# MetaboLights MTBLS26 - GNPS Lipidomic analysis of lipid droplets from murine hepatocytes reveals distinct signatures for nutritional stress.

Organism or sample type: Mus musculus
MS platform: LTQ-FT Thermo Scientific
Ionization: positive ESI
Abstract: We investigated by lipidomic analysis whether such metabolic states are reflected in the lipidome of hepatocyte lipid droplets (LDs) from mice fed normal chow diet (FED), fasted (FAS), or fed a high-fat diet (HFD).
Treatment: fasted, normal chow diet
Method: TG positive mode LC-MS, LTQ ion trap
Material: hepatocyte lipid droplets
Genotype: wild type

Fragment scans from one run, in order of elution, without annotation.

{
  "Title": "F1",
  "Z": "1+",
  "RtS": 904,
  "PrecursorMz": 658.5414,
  "ions": [[269.3195, 29], [287.1982, 73], [313.3106, 49], [337.2133, 880], [339.2806, 37], [361.2544, 84], [549.3555, 25], [623.3763, 229], [641.4264, 1000], [642.0181, 24]]
}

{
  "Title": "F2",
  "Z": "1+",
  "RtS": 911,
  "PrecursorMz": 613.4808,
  "ions": [[221.0266, 22], [277.1533, 41], [283.1217, 20], [301.2346, 33], [303.1663, 226], [311.2907, 119], [333.2142, 214], [337.2375, 193], [354.9299, 94], [356.0064, 202], [357.0896, 309], [357.9989, 199], [359.1880, 1000], [579.8659, 21]]
}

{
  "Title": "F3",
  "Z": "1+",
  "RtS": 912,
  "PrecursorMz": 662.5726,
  "ions": [[335.4032, 50], [337.3604, 245], [340.3182, 47], [365.2667, 66], [383.4092, 44], [405.4088, 59], [491.4057, 158], [525.8058, 126], [533.5953, 58], [585.3675, 74], [599.5229, 676], [617.3542, 1000], [626.1380, 46], [626.7379, 84], [627.5537, 116], [644.1288, 48], [644.7822, 450], [645.5168, 694]]
}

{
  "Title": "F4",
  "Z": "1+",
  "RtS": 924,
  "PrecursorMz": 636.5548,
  "ions": [[337.1892, 113], [338.2204, 148], [339.1960, 79], [340.3378, 21], [600.4647, 177], [601.5039, 351], [617.7470, 25], [618.4815, 711], [619.4465, 1000]]
}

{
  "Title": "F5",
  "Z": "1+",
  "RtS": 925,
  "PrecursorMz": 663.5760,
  "ions": [[313.1909, 62], [327.1215, 124], [337.3479, 34], [351.1466, 319], [359.1611, 82], [383.1916, 104], [407.2030, 256], [551.1694, 217], [607.2322, 1000], [618.5445, 28]]
}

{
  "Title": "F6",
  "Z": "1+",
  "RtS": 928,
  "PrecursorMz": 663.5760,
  "ions": [[313.2424, 43], [327.1027, 72], [337.2373, 25], [351.1279, 340], [359.2219, 46], [383.1849, 52], [407.2076, 274], [495.2595, 24], [551.1447, 276], [607.2430, 1000]]
}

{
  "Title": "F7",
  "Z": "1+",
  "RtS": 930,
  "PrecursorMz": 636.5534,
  "ions": [[337.3007, 83], [338.2527, 87], [339.2118, 71], [600.4850, 106], [601.4236, 278], [618.5008, 437], [619.4508, 1000]]
}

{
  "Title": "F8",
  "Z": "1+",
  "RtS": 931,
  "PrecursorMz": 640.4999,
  "ions": [[283.2267, 50], [284.3019, 24], [303.1781, 421], [304.1387, 132], [312.3437, 34], [337.2376, 285], [338.2209, 183], [341.2837, 39], [357.2112, 26], [359.1566, 1000], [360.1667, 568]]
}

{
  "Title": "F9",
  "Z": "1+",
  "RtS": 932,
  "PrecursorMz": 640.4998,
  "ions": [[283.3113, 48], [301.3207, 27], [303.1801, 414], [304.1752, 113], [337.1990, 277], [338.2114, 124], [341.0647, 26], [357.3248, 33], [359.1661, 1000], [360.2092, 476], [361.2751, 20]]
}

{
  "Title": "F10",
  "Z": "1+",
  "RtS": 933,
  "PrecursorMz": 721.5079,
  "ions": [[359.2193, 87], [394.4546, 37], [422.4302, 146], [423.3277, 103], [439.3481, 203], [447.4155, 95], [450.5455, 35], [573.3636, 40], [574.2573, 175], [580.4689, 265], [607.3636, 43], [613.6242, 197], [614.6852, 111], [663.5177, 1000], [665.0000, 40], [675.3215, 117], [703.5436, 227]]
}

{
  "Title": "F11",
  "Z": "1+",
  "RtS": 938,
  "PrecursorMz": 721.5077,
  "ions": [[184.1291, 173], [263.2221, 46], [423.4510, 256], [448.4968, 44], [449.6805, 74], [549.5903, 63], [574.5011, 45], [584.7701, 67], [601.5302, 122], [602.8182, 23], [643.2272, 39], [652.7955, 73], [663.4177, 1000], [674.5455, 21], [703.6338, 217], [704.2238, 45]]
}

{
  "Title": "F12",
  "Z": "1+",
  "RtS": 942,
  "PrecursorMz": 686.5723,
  "ions": [[207.1324, 98], [211.1971, 116], [313.1975, 421], [337.3749, 304], [338.2154, 319], [339.2372, 718], [340.3174, 697], [341.0834, 308], [343.0516, 260], [355.1167, 140], [357.0920, 127], [386.2752, 186], [428.9518, 580], [429.9870, 529], [430.9941, 1000], [651.4642, 185], [668.4550, 513], [669.4967, 737]]
}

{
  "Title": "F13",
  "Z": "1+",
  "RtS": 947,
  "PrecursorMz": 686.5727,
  "ions": [[311.2978, 189], [313.2156, 249], [337.2236, 198], [338.1546, 224], [339.2537, 569], [340.2774, 744], [341.1739, 375], [341.9860, 83], [342.9576, 218], [355.1237, 149], [357.0999, 165], [428.9091, 307], [430.0338, 269], [430.9994, 942], [641.4155, 143], [651.5331, 221], [668.4355, 439], [669.5489, 1000]]
}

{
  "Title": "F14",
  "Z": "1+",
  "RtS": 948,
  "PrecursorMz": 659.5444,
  "ions": [[227.2628, 23], [269.1250, 23], [270.2588, 25], [293.1539, 143], [294.1543, 130], [311.1718, 219], [312.1774, 223], [313.1992, 1000], [314.2187, 745], [385.2421, 102], [386.3135, 104], [624.4547, 156], [641.3954, 48], [642.4210, 728]]
}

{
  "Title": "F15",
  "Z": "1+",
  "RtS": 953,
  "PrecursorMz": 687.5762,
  "ions": [[312.1694, 63], [313.2789, 82], [339.2684, 88], [340.3392, 120], [341.1711, 247], [342.1057, 152], [343.0220, 114], [343.9731, 64], [355.0095, 72], [385.2603, 71], [429.9822, 326], [431.0636, 139], [432.0743, 379], [550.8107, 62], [618.7122, 55], [629.5017, 65], [652.5474, 111], [670.4134, 1000]]
}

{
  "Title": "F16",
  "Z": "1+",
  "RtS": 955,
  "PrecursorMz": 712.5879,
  "ions": [[241.2235, 79], [339.3160, 344], [390.1292, 99], [391.2276, 73], [438.2727, 31], [439.2318, 1000], [440.7273, 32], [507.2271, 100], [513.9038, 115], [551.5073, 363], [576.8882, 128], [609.9642, 99], [644.1850, 113], [665.8914, 218], [666.9249, 366], [667.5037, 248], [694.5259, 253], [695.6138, 226]]
}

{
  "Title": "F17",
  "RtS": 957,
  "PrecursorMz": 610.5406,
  "ions": [[221.0337, 50], [267.0503, 70], [280.9429, 81], [311.2466, 34], [313.2399, 289], [337.2107, 139], [354.9749, 1000], [356.1230, 45], [370.9967, 57], [575.4319, 203], [592.4545, 43], [592.9892, 38], [593.4935, 56]]
}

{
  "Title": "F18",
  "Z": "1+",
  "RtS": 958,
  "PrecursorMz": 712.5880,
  "ions": [[279.2277, 44], [339.2720, 149], [438.3136, 36], [439.3059, 1000], [440.5362, 70], [539.2245, 47], [572.0477, 41], [576.2261, 33], [576.7267, 57], [579.4996, 74], [586.2744, 88], [644.7029, 137], [667.7152, 102], [695.3112, 51]]
}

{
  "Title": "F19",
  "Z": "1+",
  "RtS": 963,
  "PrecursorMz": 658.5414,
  "ions": [[227.1712, 22], [283.1445, 30], [293.2022, 139], [311.1597, 202], [313.2093, 1000], [385.1997, 130], [623.3885, 50], [641.3929, 401]]
}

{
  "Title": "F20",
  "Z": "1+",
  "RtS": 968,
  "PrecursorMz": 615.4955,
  "ions": [[303.2295, 292], [313.2066, 190], [333.2411, 38], [335.1506, 119], [337.3214, 235], [339.3291, 25], [341.1448, 31], [359.1663, 1000], [361.2656, 50], [598.2961, 46]]
}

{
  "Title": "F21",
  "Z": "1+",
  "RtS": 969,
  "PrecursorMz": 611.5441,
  "ions": [[221.1677, 59], [222.0639, 54], [263.2139, 36], [267.0370, 75], [268.0684, 63], [281.0989, 54], [282.0544, 37], [312.2339, 29], [313.2191, 329], [314.2230, 321], [337.2270, 201], [338.2119, 217], [354.9642, 744], [356.0031, 1000], [371.9771, 70], [576.3836, 589], [594.0519, 247], [594.5570, 119]]
}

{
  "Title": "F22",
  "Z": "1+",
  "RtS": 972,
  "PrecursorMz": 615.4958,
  "ions": [[303.1492, 276], [313.2306, 158], [333.2518, 26], [335.2784, 92], [337.3299, 169], [339.4029, 35], [359.1814, 1000], [361.2362, 69], [597.5849, 21], [598.3555, 22]]
}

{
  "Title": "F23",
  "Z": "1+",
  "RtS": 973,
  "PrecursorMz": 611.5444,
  "ions": [[221.1551, 53], [267.0296, 65], [268.0361, 68], [281.0679, 79], [282.0769, 41], [312.2077, 41], [313.2287, 546], [314.2376, 489], [337.2286, 268], [338.2763, 306], [340.3927, 33], [355.0204, 555], [356.0007, 752], [372.0872, 37], [542.8992, 37], [576.4035, 1000], [593.9282, 264], [594.5417, 213]]
}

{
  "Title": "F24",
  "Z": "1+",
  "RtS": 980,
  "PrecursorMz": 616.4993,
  "ions": [[279.2495, 26], [303.1390, 287], [304.2392, 84], [313.3041, 178], [314.3679, 58], [333.1950, 21], [335.2288, 105], [336.2985, 36], [337.2159, 156], [338.3286, 65], [339.2379, 28], [359.1887, 1000], [360.2061, 406], [361.2000, 62]]
}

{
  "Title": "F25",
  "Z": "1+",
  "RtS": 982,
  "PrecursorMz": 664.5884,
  "ions": [[309.2809, 29], [341.2679, 32], [342.2208, 45], [365.3249, 77], [367.3015, 81], [408.1823, 25], [551.2300, 81], [552.2597, 221], [595.6192, 32], [596.1713, 24], [601.5154, 221], [607.2205, 149], [608.2103, 1000], [619.5738, 101], [629.4484, 100], [646.4359, 87], [647.4191, 153]]
}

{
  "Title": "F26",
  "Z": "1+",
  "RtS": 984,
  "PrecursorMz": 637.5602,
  "ions": [[310.3379, 59], [337.3197, 150], [338.1970, 161], [339.2182, 124], [340.2111, 158], [601.4901, 22], [602.4433, 1000], [619.9688, 203], [620.4937, 705]]
}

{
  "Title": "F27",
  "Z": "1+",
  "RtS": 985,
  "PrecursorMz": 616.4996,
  "ions": [[303.1573, 265], [304.2435, 66], [313.2179, 152], [314.1957, 45], [333.0817, 37], [335.1797, 121], [336.2677, 41], [337.2313, 208], [338.2290, 81], [339.1772, 23], [359.1574, 1000], [360.2201, 391], [361.2539, 67]]
}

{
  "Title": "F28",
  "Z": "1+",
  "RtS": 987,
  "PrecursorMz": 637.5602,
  "ions": [[310.3408, 32], [337.1805, 137], [338.2110, 157], [339.1849, 104], [340.3550, 136], [601.4548, 33], [602.4495, 1000], [619.5074, 65], [620.4333, 700]]
}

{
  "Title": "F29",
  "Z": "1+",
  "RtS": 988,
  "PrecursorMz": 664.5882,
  "ions": [[311.1669, 37], [337.2519, 90], [339.1998, 69], [365.2569, 145], [367.2539, 118], [407.3777, 60], [453.0856, 35], [551.3851, 155], [552.2757, 399], [601.4626, 779], [607.3473, 557], [608.3820, 1000], [618.7505, 36], [619.4769, 159], [628.6187, 38], [629.4991, 65], [646.4803, 251], [647.4787, 336]]
}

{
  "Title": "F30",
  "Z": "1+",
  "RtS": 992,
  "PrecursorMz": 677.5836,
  "ions": [[315.0384, 48], [351.2081, 245], [353.3636, 25], [407.3587, 206], [520.4190, 48], [540.7547, 398], [548.1505, 49], [575.1321, 73], [608.5578, 153], [609.6771, 55], [617.6116, 307], [619.4321, 42], [621.5924, 35], [631.3483, 1000], [631.9509, 39], [659.2780, 305], [659.8364, 97], [660.4355, 485]]
}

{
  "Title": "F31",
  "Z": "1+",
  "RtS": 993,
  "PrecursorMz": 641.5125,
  "ions": [[283.1772, 42], [303.1531, 262], [305.1320, 38], [337.1974, 192], [339.1810, 223], [341.2733, 63], [359.1943, 1000], [361.1965, 301], [367.3429, 21], [383.3113, 21], [384.1754, 31], [623.3363, 34]]
}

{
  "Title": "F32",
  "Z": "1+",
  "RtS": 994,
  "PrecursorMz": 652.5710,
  "ions": [[263.1446, 88], [295.2727, 48], [325.3203, 107], [342.1277, 95], [353.3147, 271], [355.2488, 621], [379.2934, 219], [407.3742, 117], [462.6917, 89], [463.3206, 181], [491.6794, 237], [519.2728, 49], [547.3167, 78], [583.9615, 91], [584.8088, 231], [606.4965, 76], [614.2165, 98], [635.5250, 1000]]
}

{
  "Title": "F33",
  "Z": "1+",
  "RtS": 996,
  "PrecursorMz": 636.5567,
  "ions": [[337.2314, 257], [339.2227, 276], [600.9349, 24], [601.4843, 1000], [619.4073, 800]]
}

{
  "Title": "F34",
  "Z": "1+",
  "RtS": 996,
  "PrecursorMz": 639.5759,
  "ions": [[283.2654, 72], [303.3548, 46], [312.1872, 41], [313.3210, 199], [327.2458, 596], [335.4133, 25], [339.1349, 81], [340.2194, 36], [341.2892, 91], [361.1872, 44], [383.2697, 1000], [407.3868, 65], [464.4984, 53], [502.8595, 37], [504.1440, 27], [576.4992, 47], [604.3691, 238], [622.5110, 213]]
}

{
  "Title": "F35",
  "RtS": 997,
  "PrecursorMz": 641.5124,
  "ions": [[283.3286, 23], [303.1258, 321], [305.0992, 49], [337.1873, 183], [339.2875, 172], [341.3010, 58], [359.1927, 1000], [361.2136, 355], [367.2366, 23], [623.5235, 53]]
}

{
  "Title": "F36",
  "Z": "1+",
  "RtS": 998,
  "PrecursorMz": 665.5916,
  "ions": [[197.0577, 21], [325.1951, 41], [327.1891, 795], [339.3501, 306], [353.1914, 284], [361.2205, 148], [365.3748, 39], [369.2225, 47], [383.2838, 1000], [409.2099, 267], [447.3211, 26], [503.1298, 26], [553.3626, 33], [602.3318, 57], [608.6923, 47], [609.3884, 116], [618.9325, 29]]
}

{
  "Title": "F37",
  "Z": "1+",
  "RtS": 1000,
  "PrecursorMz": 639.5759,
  "ions": [[283.2892, 71], [312.3475, 125], [313.3570, 45], [327.2018, 349], [335.2792, 81], [339.2260, 78], [341.3381, 181], [342.3585, 278], [366.0777, 83], [383.2546, 1000], [501.3253, 39], [576.6516, 131], [595.5878, 41], [604.4651, 548], [621.2613, 125], [621.8953, 158], [622.4484, 590], [623.0416, 51]]
}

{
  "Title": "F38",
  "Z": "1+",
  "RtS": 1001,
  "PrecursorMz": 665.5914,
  "ions": [[158.1429, 38], [196.0488, 31], [327.2444, 628], [339.2050, 224], [353.1700, 277], [361.3993, 216], [383.3029, 1000], [387.0820, 107], [394.3597, 51], [409.2353, 508], [478.5054, 33], [553.4639, 67], [602.6638, 105], [609.2220, 182], [619.3145, 28], [630.5916, 35]]
}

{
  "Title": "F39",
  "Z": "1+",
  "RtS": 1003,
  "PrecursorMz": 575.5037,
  "ions": [[135.1348, 127], [147.1049, 102], [149.1089, 181], [161.1312, 129], [163.1314, 176], [177.1381, 108], [189.2276, 108], [237.1780, 93], [239.0542, 210], [245.1542, 433], [263.1843, 638], [265.2538, 96], [301.3275, 108], [313.2168, 972], [319.2047, 1000], [335.3120, 91], [339.3289, 83], [501.4071, 258]]
}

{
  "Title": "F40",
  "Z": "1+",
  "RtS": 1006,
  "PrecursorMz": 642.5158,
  "ions": [[303.1904, 353], [304.1386, 162], [305.1594, 91], [306.1651, 45], [337.2305, 253], [338.1995, 129], [339.2337, 198], [340.3541, 114], [359.1638, 1000], [360.2127, 628], [361.2389, 292], [362.2194, 270], [369.2272, 41]]
}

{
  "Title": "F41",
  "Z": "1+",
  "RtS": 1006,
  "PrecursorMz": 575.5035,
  "ions": [[135.1667, 106], [137.1468, 72], [147.0729, 83], [149.1293, 147], [161.0884, 119], [175.1004, 129], [189.1184, 113], [237.1324, 111], [239.0881, 210], [245.1480, 344], [263.1831, 595], [265.1985, 65], [301.1980, 129], [313.2125, 944], [319.2142, 1000], [335.2497, 73], [483.4353, 96], [501.3594, 222]]
}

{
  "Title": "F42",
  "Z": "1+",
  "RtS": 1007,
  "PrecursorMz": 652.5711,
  "ions": [[173.0475, 156], [294.2220, 90], [297.3574, 170], [341.1466, 88], [351.0516, 88], [352.8672, 76], [355.2885, 1000], [379.4020, 269], [383.1389, 101], [414.4940, 83], [463.4511, 210], [491.4313, 764], [521.6872, 73], [547.5025, 86], [561.3674, 132], [603.5045, 82], [617.5772, 480], [635.3549, 957]]
}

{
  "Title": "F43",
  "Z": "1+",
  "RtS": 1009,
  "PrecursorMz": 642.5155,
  "ions": [[303.2155, 360], [304.2425, 146], [305.1322, 63], [306.1932, 31], [337.1976, 220], [338.1761, 128], [339.1964, 249], [340.2440, 133], [359.1735, 1000], [360.2166, 628], [361.2148, 378], [362.2014, 224], [369.2948, 31]]
}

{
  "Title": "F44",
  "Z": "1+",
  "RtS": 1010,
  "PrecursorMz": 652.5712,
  "ions": [[222.0405, 66], [263.2602, 115], [353.3419, 153], [355.2652, 1000], [356.0157, 98], [379.4415, 470], [428.8676, 84], [491.4054, 223], [505.3990, 62], [515.8569, 167], [516.9211, 106], [519.3997, 63], [584.0547, 147], [584.7474, 148], [589.0580, 76], [594.3306, 66], [617.0471, 58], [635.3824, 766]]
}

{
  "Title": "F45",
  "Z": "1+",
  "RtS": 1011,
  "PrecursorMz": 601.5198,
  "ions": [[149.1035, 190], [161.0848, 104], [163.1215, 194], [189.1449, 94], [245.1805, 353], [247.1906, 234], [263.1743, 685], [265.2031, 694], [301.3188, 110], [319.2133, 1000], [321.3018, 165], [335.2866, 125], [337.2502, 354], [339.2672, 776], [509.3458, 311], [527.3900, 761], [545.4144, 658], [583.5050, 200]]
}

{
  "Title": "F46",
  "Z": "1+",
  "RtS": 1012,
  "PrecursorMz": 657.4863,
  "ions": [[269.2356, 106], [345.0857, 198], [376.8552, 113], [383.2468, 1000], [411.0322, 130], [439.4114, 115], [467.4654, 439], [468.3332, 252], [495.4546, 52], [520.5867, 96], [521.1818, 71], [531.1337, 99], [549.7273, 44], [565.2728, 49], [588.9155, 94], [621.6140, 109], [639.3901, 648], [641.0494, 95]]
}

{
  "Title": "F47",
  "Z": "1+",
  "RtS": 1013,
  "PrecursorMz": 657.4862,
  "ions": [[308.9472, 121], [319.2244, 106], [355.3503, 194], [369.1811, 151], [370.4080, 147], [382.7943, 457], [383.3486, 1000], [384.2149, 375], [391.1365, 122], [457.5055, 122], [467.4336, 433], [495.3202, 147], [518.8306, 212], [520.8102, 122], [588.7791, 660], [593.5955, 143], [621.3646, 139], [639.4615, 727]]
}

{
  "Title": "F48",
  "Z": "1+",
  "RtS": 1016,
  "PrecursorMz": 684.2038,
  "ions": [[221.0403, 30], [266.9770, 49], [281.0013, 35], [340.9489, 338], [354.9991, 208], [428.3860, 26], [428.9467, 1000], [445.1129, 25]]
}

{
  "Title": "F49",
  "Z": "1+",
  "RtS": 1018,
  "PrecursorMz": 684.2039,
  "ions": [[221.0013, 29], [267.0655, 43], [281.1088, 30], [340.9719, 336], [354.9971, 216], [358.6568, 26], [428.9620, 1000], [444.9890, 31]]
}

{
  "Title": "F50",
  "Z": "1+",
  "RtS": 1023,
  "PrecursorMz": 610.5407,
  "ions": [[221.1852, 47], [263.0926, 76], [267.0517, 49], [281.1011, 73], [313.2148, 750], [331.2219, 36], [337.3146, 458], [339.3325, 33], [354.9651, 1000], [356.1073, 33], [371.0113, 80], [415.0170, 22], [542.7067, 26], [575.4210, 612], [576.7265, 22], [592.5195, 29], [593.3777, 216]]
}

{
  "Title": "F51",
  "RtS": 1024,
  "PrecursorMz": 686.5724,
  "ions": [[221.1842, 30], [267.1178, 32], [269.0146, 36], [293.1490, 47], [311.1937, 84], [339.2071, 131], [341.1510, 563], [341.9395, 114], [342.9472, 254], [354.9996, 132], [356.0527, 60], [356.9922, 151], [385.2623, 37], [428.9645, 444], [429.9732, 380], [430.9671, 1000], [651.4142, 32], [669.5560, 171]]
}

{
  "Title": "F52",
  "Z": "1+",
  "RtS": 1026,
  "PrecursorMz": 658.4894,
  "ions": [[265.3206, 64], [293.2196, 73], [309.0555, 68], [313.1370, 185], [315.0707, 128], [340.1294, 60], [377.4546, 39], [389.4006, 80], [485.3174, 88], [513.4638, 111], [514.3176, 54], [521.6859, 58], [538.8562, 62], [590.1027, 247], [591.0899, 203], [623.5076, 86], [640.2660, 226], [641.2733, 1000]]
}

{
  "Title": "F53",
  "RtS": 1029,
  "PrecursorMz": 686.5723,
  "ions": [[267.0729, 48], [269.1739, 39], [283.0189, 40], [293.2769, 62], [311.2282, 149], [339.2075, 135], [341.2432, 973], [342.0690, 97], [342.9532, 219], [355.1009, 140], [356.0235, 84], [357.0945, 159], [385.2256, 119], [428.9598, 506], [429.9920, 435], [430.9662, 1000], [651.4083, 60], [669.3770, 369]]
}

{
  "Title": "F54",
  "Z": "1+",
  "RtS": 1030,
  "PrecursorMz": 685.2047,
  "ions": [[221.1059, 32], [222.0629, 28], [266.9936, 60], [281.0594, 30], [340.9696, 345], [341.9529, 286], [355.0356, 188], [356.0114, 173], [411.2333, 29], [428.9700, 540], [429.9249, 1000], [445.8549, 27]]
}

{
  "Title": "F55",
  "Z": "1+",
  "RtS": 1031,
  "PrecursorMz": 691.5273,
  "ions": [[341.3002, 198], [351.1331, 1000], [353.1940, 84], [363.3195, 66], [385.2110, 35], [407.1682, 942], [409.3343, 61], [554.8325, 22], [622.7853, 67], [623.7388, 21]]
}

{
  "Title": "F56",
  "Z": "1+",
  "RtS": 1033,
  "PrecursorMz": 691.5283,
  "ions": [[341.3685, 107], [351.1212, 1000], [353.2600, 67], [363.3120, 41], [385.2474, 48], [407.1971, 854], [554.7479, 40], [622.6560, 25]]
}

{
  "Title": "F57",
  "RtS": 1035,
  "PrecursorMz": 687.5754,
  "ions": [[311.3647, 118], [312.2797, 266], [341.1883, 1000], [342.2877, 902], [343.1033, 177], [343.9553, 145], [355.0137, 84], [355.9973, 151], [357.1525, 98], [358.0234, 147], [428.9227, 220], [430.0305, 499], [431.0037, 666], [431.9484, 867], [618.7124, 169], [652.3462, 126], [669.4915, 81], [670.4655, 584]]
}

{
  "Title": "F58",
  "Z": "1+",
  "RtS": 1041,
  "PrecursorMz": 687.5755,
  "ions": [[293.2115, 137], [294.0913, 92], [311.3065, 171], [312.2045, 115], [341.2464, 1000], [342.2083, 880], [343.1246, 166], [343.9352, 176], [355.0482, 135], [357.1352, 229], [385.2993, 134], [429.0255, 143], [429.9694, 608], [430.9986, 578], [431.9265, 613], [618.9552, 121], [652.6608, 119], [670.6044, 660]]
}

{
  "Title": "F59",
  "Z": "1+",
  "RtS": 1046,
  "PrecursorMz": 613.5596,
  "ions": [[283.1027, 70], [313.3011, 178], [314.3046, 320], [339.3320, 188], [340.3533, 205], [355.0269, 251], [355.9514, 757], [356.9346, 668], [357.9825, 1000], [372.9187, 51], [408.9155, 71], [452.2932, 84], [476.8592, 372], [486.7947, 149], [544.7561, 399], [578.3975, 488], [595.3250, 51], [596.4327, 389]]
}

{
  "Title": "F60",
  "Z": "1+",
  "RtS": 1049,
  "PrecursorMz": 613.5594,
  "ions": [[282.0972, 55], [313.3598, 390], [314.2528, 287], [339.2840, 361], [340.3027, 251], [342.1377, 115], [355.0225, 431], [356.0120, 675], [356.9330, 704], [358.1414, 1000], [373.0086, 55], [476.7895, 81], [486.6725, 204], [544.8306, 349], [545.5558, 104], [578.4814, 659], [595.5533, 219], [596.3580, 449]]
}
